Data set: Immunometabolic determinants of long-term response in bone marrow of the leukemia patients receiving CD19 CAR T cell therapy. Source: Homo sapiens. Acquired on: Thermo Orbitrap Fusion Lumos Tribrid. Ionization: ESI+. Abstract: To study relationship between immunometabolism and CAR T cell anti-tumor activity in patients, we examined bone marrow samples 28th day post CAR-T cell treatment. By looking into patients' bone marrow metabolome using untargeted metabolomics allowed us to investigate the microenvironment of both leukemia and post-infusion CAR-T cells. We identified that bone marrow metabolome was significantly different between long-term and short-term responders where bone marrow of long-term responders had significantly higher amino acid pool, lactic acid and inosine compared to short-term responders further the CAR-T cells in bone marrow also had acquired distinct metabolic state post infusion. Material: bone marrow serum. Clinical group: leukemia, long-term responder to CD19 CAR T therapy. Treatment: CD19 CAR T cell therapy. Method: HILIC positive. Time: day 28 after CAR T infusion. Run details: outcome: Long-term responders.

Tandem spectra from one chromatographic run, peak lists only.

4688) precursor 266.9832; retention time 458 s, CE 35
m=192.056 i=1.00
m=180.020 i=0.83
m=162.993 i=0.63
m=184.979 i=0.47
m=191.049 i=0.28
m=223.097 i=0.22

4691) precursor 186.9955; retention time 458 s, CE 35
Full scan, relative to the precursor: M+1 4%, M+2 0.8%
m=104.992 i=1.00

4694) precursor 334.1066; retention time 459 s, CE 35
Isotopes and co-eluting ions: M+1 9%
m=170.100 i=1.00
m=128.953 i=0.11
m=169.986 i=0.06
m=104.992 i=0.04

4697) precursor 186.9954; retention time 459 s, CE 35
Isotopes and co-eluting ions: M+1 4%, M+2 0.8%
m=104.992 i=1.00
m=105.995 i=0.58
m=142.054 i=0.27
m=69.048 i=0.25
m=43.055 i=0.23
m=72.926 i=0.22
m=62.024 i=0.22

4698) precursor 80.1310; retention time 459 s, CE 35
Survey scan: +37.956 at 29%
m=62.088 i=1.00
m=44.046 i=0.37
m=60.074 i=0.30
m=42.042 i=0.06
m=58.070 i=0.05
m=48.074 i=0.05

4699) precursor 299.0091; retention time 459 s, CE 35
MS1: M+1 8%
m=135.002 i=1.00

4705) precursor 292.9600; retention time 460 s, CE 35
m=128.953 i=1.00

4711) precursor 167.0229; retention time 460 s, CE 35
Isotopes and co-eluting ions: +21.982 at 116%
m=62.981 i=1.00
m=121.084 i=0.61
m=126.136 i=0.51
m=126.022 i=0.25
m=44.049 i=0.19
m=104.057 i=0.19
m=62.088 i=0.17
m=48.045 i=0.16
m=111.892 i=0.15
m=148.844 i=0.14

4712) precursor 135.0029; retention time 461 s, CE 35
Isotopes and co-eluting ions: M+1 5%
m=95.049 i=1.00
m=65.451 i=1.00
m=80.788 i=0.99
m=50.007 i=0.96
m=79.430 i=0.96
m=56.536 i=0.95
m=98.516 i=0.94
m=53.255 i=0.87
m=46.581 i=0.86
m=49.288 i=0.86

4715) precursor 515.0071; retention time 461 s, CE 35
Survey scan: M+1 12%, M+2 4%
m=104.992 i=1.00
m=268.998 i=0.90
m=186.995 i=0.82

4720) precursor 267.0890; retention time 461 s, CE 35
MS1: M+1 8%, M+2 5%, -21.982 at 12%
m=192.056 i=1.00
m=153.185 i=0.75
m=162.993 i=0.71
m=180.020 i=0.65
m=186.808 i=0.56
m=151.807 i=0.51

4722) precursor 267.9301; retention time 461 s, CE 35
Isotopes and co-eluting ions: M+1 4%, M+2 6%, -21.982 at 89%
m=104.992 i=1.00
m=180.897 i=0.90
m=71.981 i=0.53
m=83.114 i=0.50
m=66.010 i=0.46
m=136.861 i=0.43

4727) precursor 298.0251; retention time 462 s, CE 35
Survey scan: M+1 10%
m=134.018 i=1.00
m=133.982 i=0.10
m=135.002 i=0.08

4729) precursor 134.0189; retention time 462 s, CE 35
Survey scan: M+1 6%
m=74.023 i=1.00
m=70.065 i=0.67
m=44.049 i=0.56
m=124.842 i=0.45
m=55.942 i=0.40

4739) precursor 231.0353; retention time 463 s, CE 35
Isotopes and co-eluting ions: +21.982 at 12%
m=62.982 i=1.00
m=231.035 i=0.76
m=213.025 i=0.52
m=112.010 i=0.41
m=65.886 i=0.40
m=102.066 i=0.40
m=46.023 i=0.39
m=154.940 i=0.39
m=148.897 i=0.38
m=62.994 i=0.37

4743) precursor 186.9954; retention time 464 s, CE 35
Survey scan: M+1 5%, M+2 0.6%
m=104.992 i=1.00

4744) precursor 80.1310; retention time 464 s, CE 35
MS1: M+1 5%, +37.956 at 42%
m=62.088 i=1.00
m=44.046 i=0.29
m=60.074 i=0.24
m=42.042 i=0.08
m=61.092 i=0.07
m=48.074 i=0.04

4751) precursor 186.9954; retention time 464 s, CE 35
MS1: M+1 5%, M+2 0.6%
m=104.992 i=1.00
m=105.995 i=0.52
m=45.948 i=0.28
m=40.051 i=0.28

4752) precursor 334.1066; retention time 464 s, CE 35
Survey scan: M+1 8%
m=170.100 i=1.00
m=128.953 i=0.15
m=104.992 i=0.11
m=169.985 i=0.09

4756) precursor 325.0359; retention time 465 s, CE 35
m=161.030 i=1.00
m=62.982 i=0.08

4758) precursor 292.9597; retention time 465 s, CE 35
m=128.953 i=1.00

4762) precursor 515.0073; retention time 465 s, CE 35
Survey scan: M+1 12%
m=104.992 i=1.00
m=268.998 i=0.90
m=186.995 i=0.79

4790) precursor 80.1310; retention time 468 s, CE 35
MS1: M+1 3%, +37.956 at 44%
m=62.088 i=1.00
m=44.046 i=0.31
m=60.074 i=0.28
m=42.042 i=0.09
m=61.092 i=0.06
m=58.070 i=0.05
m=48.074 i=0.04

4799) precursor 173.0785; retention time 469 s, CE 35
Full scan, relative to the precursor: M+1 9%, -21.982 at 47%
m=173.078 i=1.00
m=86.096 i=0.67
m=127.071 i=0.27
m=89.970 i=0.26
m=153.970 i=0.26
m=149.824 i=0.25
m=45.972 i=0.21
m=90.049 i=0.21

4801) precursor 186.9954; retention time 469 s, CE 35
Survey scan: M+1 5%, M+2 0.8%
m=104.992 i=1.00

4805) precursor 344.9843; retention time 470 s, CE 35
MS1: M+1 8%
m=104.992 i=1.00
m=262.981 i=0.22
m=181.008 i=0.08
m=83.085 i=0.07
m=226.043 i=0.05
m=226.056 i=0.05
m=59.060 i=0.05
m=86.967 i=0.05
m=115.053 i=0.05
m=123.934 i=0.05

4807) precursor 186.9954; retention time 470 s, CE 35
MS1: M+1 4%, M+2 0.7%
m=105.995 i=1.00
m=104.992 i=0.60
m=103.013 i=0.32
m=181.062 i=0.29
m=55.057 i=0.27
m=63.042 i=0.24
m=81.906 i=0.23
m=61.970 i=0.22

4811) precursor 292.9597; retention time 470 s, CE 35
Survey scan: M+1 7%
m=128.953 i=1.00
m=86.096 i=0.05

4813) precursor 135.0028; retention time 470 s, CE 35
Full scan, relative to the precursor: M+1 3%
m=50.726 i=1.00
m=50.171 i=0.65
m=44.256 i=0.63
m=59.251 i=0.63
m=114.970 i=0.58

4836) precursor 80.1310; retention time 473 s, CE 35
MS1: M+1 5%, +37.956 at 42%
m=62.088 i=1.00
m=44.046 i=0.29
m=60.074 i=0.26
m=61.092 i=0.12
m=42.042 i=0.09

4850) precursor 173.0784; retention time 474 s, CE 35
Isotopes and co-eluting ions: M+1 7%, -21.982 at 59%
m=86.096 i=1.00
m=173.078 i=0.86
m=121.977 i=0.37
m=44.049 i=0.36
m=170.039 i=0.34
m=142.110 i=0.34
m=45.973 i=0.31
m=59.996 i=0.30
m=95.056 i=0.30

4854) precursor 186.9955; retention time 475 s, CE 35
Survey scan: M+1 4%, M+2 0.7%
m=104.992 i=1.00

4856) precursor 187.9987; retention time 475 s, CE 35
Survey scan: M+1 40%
m=104.992 i=1.00
m=105.995 i=0.57
m=103.013 i=0.35
m=129.027 i=0.27
m=104.944 i=0.24

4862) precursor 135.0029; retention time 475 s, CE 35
m=40.045 i=1.00
m=93.127 i=0.97
m=45.992 i=0.95
m=107.024 i=0.93
m=77.881 i=0.89

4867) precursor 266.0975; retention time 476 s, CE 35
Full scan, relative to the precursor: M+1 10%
m=125.021 i=1.00
m=184.094 i=0.79
m=149.096 i=0.10
m=104.992 i=0.06
m=147.003 i=0.06
m=88.075 i=0.04
m=102.091 i=0.04
m=59.060 i=0.04

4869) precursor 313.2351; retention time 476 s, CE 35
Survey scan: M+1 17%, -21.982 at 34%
m=313.234 i=1.00
m=134.018 i=0.29
m=110.005 i=0.17
m=65.096 i=0.16
m=264.307 i=0.14
m=175.837 i=0.14
m=140.916 i=0.13
m=77.948 i=0.13
m=299.216 i=0.13
m=48.007 i=0.11

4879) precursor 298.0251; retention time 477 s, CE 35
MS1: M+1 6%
m=134.018 i=1.00

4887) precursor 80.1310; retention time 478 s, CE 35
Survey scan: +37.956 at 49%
m=62.088 i=1.00
m=44.046 i=0.36
m=60.074 i=0.30
m=61.092 i=0.10
m=42.042 i=0.09

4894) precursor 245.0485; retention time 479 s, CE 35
m=134.018 i=1.00
m=80.947 i=0.23
m=104.992 i=0.06

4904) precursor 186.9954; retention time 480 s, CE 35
m=104.992 i=1.00
m=178.289 i=0.54
m=50.725 i=0.17
m=82.399 i=0.11
m=176.560 i=0.10
m=45.892 i=0.10
m=169.986 i=0.10
m=106.068 i=0.10
m=61.743 i=0.10
m=80.222 i=0.09

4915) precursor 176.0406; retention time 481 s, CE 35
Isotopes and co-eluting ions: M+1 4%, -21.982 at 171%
m=134.018 i=1.00
m=86.993 i=0.65
m=62.981 i=0.28
m=176.040 i=0.17
m=158.030 i=0.08
m=60.081 i=0.08
m=118.086 i=0.04
m=76.880 i=0.04

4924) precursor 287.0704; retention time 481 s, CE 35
m=176.041 i=1.00
m=134.019 i=0.71
m=86.993 i=0.13
m=158.030 i=0.07

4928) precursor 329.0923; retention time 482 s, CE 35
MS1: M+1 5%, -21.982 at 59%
m=176.041 i=1.00
m=134.019 i=0.49
m=158.030 i=0.08
m=86.993 i=0.07

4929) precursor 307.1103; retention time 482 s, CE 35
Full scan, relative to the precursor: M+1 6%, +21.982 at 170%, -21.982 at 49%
m=176.041 i=1.00
m=134.019 i=0.52
m=86.993 i=0.11
m=158.030 i=0.07
m=136.048 i=0.05

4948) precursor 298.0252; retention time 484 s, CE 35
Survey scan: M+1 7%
m=134.018 i=1.00

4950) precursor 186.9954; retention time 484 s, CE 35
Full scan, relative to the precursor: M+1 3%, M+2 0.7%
m=104.992 i=1.00

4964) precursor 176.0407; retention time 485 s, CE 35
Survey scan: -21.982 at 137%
m=134.018 i=1.00
m=86.993 i=0.85
m=62.982 i=0.74
m=118.085 i=0.62
m=106.142 i=0.40
m=172.945 i=0.39
m=42.980 i=0.35
m=43.038 i=0.35

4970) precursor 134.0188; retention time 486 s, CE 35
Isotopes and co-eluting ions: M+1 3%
m=134.018 i=1.00
m=58.065 i=0.54
m=43.947 i=0.52
m=98.931 i=0.47

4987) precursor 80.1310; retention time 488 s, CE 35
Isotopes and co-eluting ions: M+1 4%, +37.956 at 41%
m=62.088 i=1.00
m=44.046 i=0.29
m=60.074 i=0.19
m=42.042 i=0.07
m=61.091 i=0.04
m=53.062 i=0.04

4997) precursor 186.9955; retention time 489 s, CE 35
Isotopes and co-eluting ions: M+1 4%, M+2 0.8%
m=104.992 i=1.00
m=178.290 i=0.05

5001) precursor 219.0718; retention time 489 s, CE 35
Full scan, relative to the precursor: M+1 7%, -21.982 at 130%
m=62.981 i=1.00
m=219.071 i=0.87
m=157.813 i=0.21
m=174.919 i=0.19
m=43.915 i=0.16

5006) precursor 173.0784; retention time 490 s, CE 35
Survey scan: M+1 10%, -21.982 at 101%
m=173.078 i=1.00
m=86.060 i=0.91
m=86.096 i=0.76
m=44.049 i=0.37
m=68.049 i=0.36
m=111.010 i=0.35
m=91.054 i=0.34
m=89.885 i=0.28

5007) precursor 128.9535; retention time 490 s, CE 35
m=83.060 i=1.00
m=56.049 i=0.16

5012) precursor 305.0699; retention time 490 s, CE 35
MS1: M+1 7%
m=164.029 i=1.00
m=120.003 i=0.28
m=62.981 i=0.23

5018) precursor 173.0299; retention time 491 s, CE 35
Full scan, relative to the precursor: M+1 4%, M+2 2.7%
m=173.029 i=1.00
m=86.096 i=0.19
m=86.060 i=0.09
m=41.038 i=0.08
m=107.997 i=0.06
m=49.926 i=0.06
m=107.041 i=0.06
m=122.848 i=0.05
m=143.856 i=0.05
m=157.846 i=0.05

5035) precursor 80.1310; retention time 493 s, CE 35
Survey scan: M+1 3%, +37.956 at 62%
m=62.088 i=1.00
m=44.046 i=0.38
m=60.074 i=0.27
m=42.042 i=0.10
m=61.092 i=0.09
m=48.074 i=0.05
m=48.015 i=0.04
m=45.922 i=0.04

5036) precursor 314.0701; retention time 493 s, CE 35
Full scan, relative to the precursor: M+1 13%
m=173.030 i=1.00

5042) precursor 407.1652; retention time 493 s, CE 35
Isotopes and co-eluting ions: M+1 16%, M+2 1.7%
m=151.047 i=1.00

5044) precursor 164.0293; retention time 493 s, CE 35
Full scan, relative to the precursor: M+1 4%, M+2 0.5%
m=62.981 i=1.00
m=120.003 i=0.15
m=164.029 i=0.05

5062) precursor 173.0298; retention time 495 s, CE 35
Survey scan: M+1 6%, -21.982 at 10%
m=173.029 i=1.00
m=86.096 i=0.43
m=55.038 i=0.20
m=71.067 i=0.18
m=51.034 i=0.17

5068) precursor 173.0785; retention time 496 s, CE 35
m=86.096 i=1.00
m=173.077 i=0.71
m=95.984 i=0.40
m=44.049 i=0.32
m=65.910 i=0.30
m=40.008 i=0.30
m=75.077 i=0.29

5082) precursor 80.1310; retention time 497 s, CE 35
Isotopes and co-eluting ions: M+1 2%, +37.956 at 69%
m=62.088 i=1.00
m=60.074 i=0.27
m=44.046 i=0.26
m=42.042 i=0.05
m=61.092 i=0.05

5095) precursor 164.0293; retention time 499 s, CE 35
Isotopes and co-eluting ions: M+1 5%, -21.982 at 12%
m=62.981 i=1.00
m=120.003 i=0.18
m=164.029 i=0.06
m=60.081 i=0.05

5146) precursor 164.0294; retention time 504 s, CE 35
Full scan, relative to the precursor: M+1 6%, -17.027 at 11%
m=62.981 i=1.00
m=120.003 i=0.08
m=45.033 i=0.06
m=164.029 i=0.05
m=99.939 i=0.04
m=99.925 i=0.04

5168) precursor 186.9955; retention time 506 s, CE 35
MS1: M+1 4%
m=104.992 i=1.00
m=76.946 i=0.07
m=183.916 i=0.07
m=92.984 i=0.06
m=52.941 i=0.06
m=174.077 i=0.06
m=43.905 i=0.06
m=62.893 i=0.05

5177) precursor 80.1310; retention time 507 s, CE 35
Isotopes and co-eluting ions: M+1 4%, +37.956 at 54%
m=62.088 i=1.00
m=44.046 i=0.35
m=60.074 i=0.34
m=61.092 i=0.13
m=42.042 i=0.10
m=58.070 i=0.05
m=47.012 i=0.05

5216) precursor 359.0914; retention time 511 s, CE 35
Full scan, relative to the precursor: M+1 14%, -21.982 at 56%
m=191.040 i=1.00
m=173.030 i=0.04

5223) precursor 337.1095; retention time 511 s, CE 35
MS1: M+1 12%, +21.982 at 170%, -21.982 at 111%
m=191.040 i=1.00
m=173.030 i=0.06

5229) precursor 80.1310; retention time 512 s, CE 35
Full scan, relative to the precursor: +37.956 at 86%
m=62.088 i=1.00
m=44.046 i=0.35
m=60.074 i=0.29
m=42.042 i=0.12
m=58.070 i=0.08
m=61.092 i=0.06
m=44.916 i=0.05

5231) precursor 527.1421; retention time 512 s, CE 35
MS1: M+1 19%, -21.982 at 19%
m=191.040 i=1.00
m=359.091 i=0.14

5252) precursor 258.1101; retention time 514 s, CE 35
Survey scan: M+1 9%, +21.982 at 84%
m=104.107 i=1.00
m=124.999 i=0.21
m=86.096 i=0.19
m=60.081 i=0.07

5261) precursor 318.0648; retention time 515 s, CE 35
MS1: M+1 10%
m=191.040 i=1.00
m=150.014 i=0.18
m=62.981 i=0.06

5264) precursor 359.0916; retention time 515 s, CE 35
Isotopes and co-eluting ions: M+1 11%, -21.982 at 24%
m=191.040 i=1.00

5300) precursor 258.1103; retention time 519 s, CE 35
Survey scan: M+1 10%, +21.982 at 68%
m=104.107 i=1.00
m=124.999 i=0.19
m=86.096 i=0.18
m=60.080 i=0.06

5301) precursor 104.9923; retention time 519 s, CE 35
m=60.081 i=1.00
m=58.065 i=0.98
m=95.049 i=0.61
m=44.049 i=0.57
m=64.015 i=0.46
m=45.033 i=0.38
m=61.980 i=0.33
m=81.973 i=0.32
m=64.885 i=0.29
m=57.060 i=0.29

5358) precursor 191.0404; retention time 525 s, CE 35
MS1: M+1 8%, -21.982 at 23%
m=62.981 i=1.00
m=191.040 i=0.72
m=45.033 i=0.46
m=148.112 i=0.43
m=87.044 i=0.35
m=119.838 i=0.34
m=183.121 i=0.34
m=151.809 i=0.31
m=49.998 i=0.31
m=84.960 i=0.30

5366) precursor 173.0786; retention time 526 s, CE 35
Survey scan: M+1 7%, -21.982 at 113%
m=173.078 i=1.00
m=86.096 i=0.79
m=44.049 i=0.38
m=151.817 i=0.29
m=60.985 i=0.29
m=102.944 i=0.26
m=60.987 i=0.26

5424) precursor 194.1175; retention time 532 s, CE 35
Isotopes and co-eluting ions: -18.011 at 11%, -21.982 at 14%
m=58.065 i=1.00
m=135.044 i=0.91
m=107.049 i=0.85
m=194.117 i=0.18
m=118.031 i=0.10

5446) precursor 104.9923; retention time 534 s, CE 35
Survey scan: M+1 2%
m=60.080 i=1.00
m=58.065 i=0.94
m=44.049 i=0.81
m=64.015 i=0.50
m=45.033 i=0.43
m=95.049 i=0.39
m=53.064 i=0.32
m=66.025 i=0.30
m=87.055 i=0.29
m=56.932 i=0.29

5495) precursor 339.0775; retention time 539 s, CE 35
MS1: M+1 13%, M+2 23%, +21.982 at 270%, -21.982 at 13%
m=192.024 i=1.00
m=62.982 i=0.12
m=174.998 i=0.08
m=257.064 i=0.07
m=108.864 i=0.07
m=90.916 i=0.06
m=166.032 i=0.06
m=89.930 i=0.06
m=220.930 i=0.05
m=67.100 i=0.05

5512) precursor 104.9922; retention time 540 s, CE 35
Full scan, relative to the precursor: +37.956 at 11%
m=44.049 i=1.00
m=58.065 i=0.81
m=60.081 i=0.62
m=64.016 i=0.61
m=95.049 i=0.58
m=45.033 i=0.54
m=99.077 i=0.38
m=40.960 i=0.29

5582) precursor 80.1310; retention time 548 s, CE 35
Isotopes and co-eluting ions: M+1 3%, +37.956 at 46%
m=62.088 i=1.00
m=44.046 i=0.38
m=60.074 i=0.31
m=42.042 i=0.07
m=60.073 i=0.05
m=61.092 i=0.05

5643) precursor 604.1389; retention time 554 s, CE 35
m=454.158 i=1.00
m=604.138 i=0.35
m=404.142 i=0.32
m=430.122 i=0.22
m=442.158 i=0.22
m=472.169 i=0.18
m=389.095 i=0.14
m=446.153 i=0.14
m=318.022 i=0.13
m=403.111 i=0.11

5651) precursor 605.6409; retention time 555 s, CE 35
m=456.160 i=1.00
m=455.160 i=0.64
m=406.144 i=0.28
m=431.124 i=0.25
m=432.123 i=0.22
m=405.144 i=0.21
m=443.160 i=0.17
m=320.024 i=0.16
m=444.160 i=0.14
m=474.170 i=0.14

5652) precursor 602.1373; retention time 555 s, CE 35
m=452.156 i=1.00
m=428.118 i=0.37
m=602.137 i=0.35
m=440.157 i=0.31
m=316.020 i=0.25
m=402.141 i=0.22
m=488.178 i=0.20
m=150.087 i=0.18
m=63.967 i=0.17
m=168.893 i=0.16

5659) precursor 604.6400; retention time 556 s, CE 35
m=454.158 i=1.00
m=455.160 i=0.76
m=404.143 i=0.31
m=430.122 i=0.29
m=405.144 i=0.21
m=374.095 i=0.19
m=389.094 i=0.18
m=428.141 i=0.17
m=442.158 i=0.17
m=472.166 i=0.16

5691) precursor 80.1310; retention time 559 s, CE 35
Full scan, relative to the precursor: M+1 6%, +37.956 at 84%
m=62.088 i=1.00
m=44.046 i=0.42
m=60.074 i=0.26
m=42.042 i=0.14
m=61.092 i=0.10
m=53.038 i=0.08
m=53.023 i=0.07
m=46.039 i=0.06
m=51.064 i=0.06

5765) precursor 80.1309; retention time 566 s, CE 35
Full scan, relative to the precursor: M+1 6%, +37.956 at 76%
m=62.088 i=1.00
m=44.046 i=0.37
m=60.074 i=0.25
m=42.042 i=0.09
m=45.911 i=0.07
m=48.074 i=0.07

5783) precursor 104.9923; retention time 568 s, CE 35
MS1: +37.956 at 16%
m=58.065 i=1.00
m=95.049 i=0.84
m=60.080 i=0.63
m=44.049 i=0.60
m=77.038 i=0.50
m=45.033 i=0.41
m=55.004 i=0.39

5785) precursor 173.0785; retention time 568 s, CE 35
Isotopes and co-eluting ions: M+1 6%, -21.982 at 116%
m=173.078 i=1.00
m=86.096 i=0.69
m=91.054 i=0.46
m=145.054 i=0.30
m=41.038 i=0.30
m=47.041 i=0.29
m=62.019 i=0.28

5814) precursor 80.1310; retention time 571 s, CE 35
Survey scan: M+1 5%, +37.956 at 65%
m=62.088 i=1.00
m=60.074 i=0.25
m=44.046 i=0.24
m=42.042 i=0.11
m=61.092 i=0.11
m=53.038 i=0.05
m=58.070 i=0.05
m=52.977 i=0.05
m=45.921 i=0.04

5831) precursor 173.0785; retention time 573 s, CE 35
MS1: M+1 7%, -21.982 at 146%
m=173.078 i=1.00
m=86.096 i=0.30
m=44.049 i=0.26
m=50.726 i=0.26
m=55.202 i=0.23
m=42.784 i=0.22
m=68.114 i=0.22
m=40.156 i=0.22
m=55.408 i=0.21
m=170.696 i=0.21

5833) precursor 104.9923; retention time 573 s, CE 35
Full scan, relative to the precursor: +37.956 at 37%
m=95.049 i=1.00
m=58.065 i=0.86
m=44.049 i=0.70
m=77.038 i=0.59
m=71.989 i=0.35

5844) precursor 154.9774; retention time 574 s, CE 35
m=110.071 i=1.00
m=72.937 i=0.66
m=81.045 i=0.62
m=83.060 i=0.58
m=67.054 i=0.52
m=43.018 i=0.49
m=82.065 i=0.44
m=109.039 i=0.41
m=60.055 i=0.39
m=126.090 i=0.35

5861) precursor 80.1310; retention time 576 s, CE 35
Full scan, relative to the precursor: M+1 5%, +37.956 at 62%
m=62.088 i=1.00
m=44.046 i=0.29
m=60.074 i=0.22
m=42.042 i=0.07
m=61.092 i=0.07
m=48.054 i=0.06
m=45.914 i=0.06
m=55.059 i=0.05

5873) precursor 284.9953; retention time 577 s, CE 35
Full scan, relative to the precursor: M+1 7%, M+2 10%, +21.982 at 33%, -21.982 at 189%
m=148.964 i=1.00
m=110.071 i=0.93
m=163.975 i=0.89
m=117.987 i=0.80
m=165.991 i=0.49
m=132.003 i=0.46
m=223.090 i=0.39
m=89.059 i=0.33
m=126.950 i=0.31
m=207.158 i=0.30

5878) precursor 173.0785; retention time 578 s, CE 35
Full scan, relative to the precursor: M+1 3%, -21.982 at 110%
m=173.078 i=1.00
m=86.096 i=0.32
m=117.905 i=0.22
m=56.924 i=0.19
m=98.984 i=0.18
m=137.834 i=0.17

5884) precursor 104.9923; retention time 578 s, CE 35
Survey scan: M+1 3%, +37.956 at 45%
m=58.065 i=1.00
m=45.033 i=0.56
m=95.049 i=0.53
m=44.049 i=0.50
m=91.080 i=0.43
m=77.966 i=0.42
m=46.965 i=0.39

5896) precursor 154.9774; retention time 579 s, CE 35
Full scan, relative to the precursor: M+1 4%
m=110.071 i=1.00
m=43.018 i=0.71
m=72.937 i=0.70
m=81.045 i=0.58
m=60.056 i=0.53
m=82.052 i=0.51
m=96.055 i=0.49
m=128.944 i=0.44
m=45.061 i=0.41

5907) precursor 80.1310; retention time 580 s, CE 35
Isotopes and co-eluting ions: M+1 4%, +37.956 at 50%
m=62.088 i=1.00
m=44.046 i=0.33
m=60.074 i=0.25
m=42.042 i=0.10
m=61.092 i=0.09
m=53.038 i=0.08
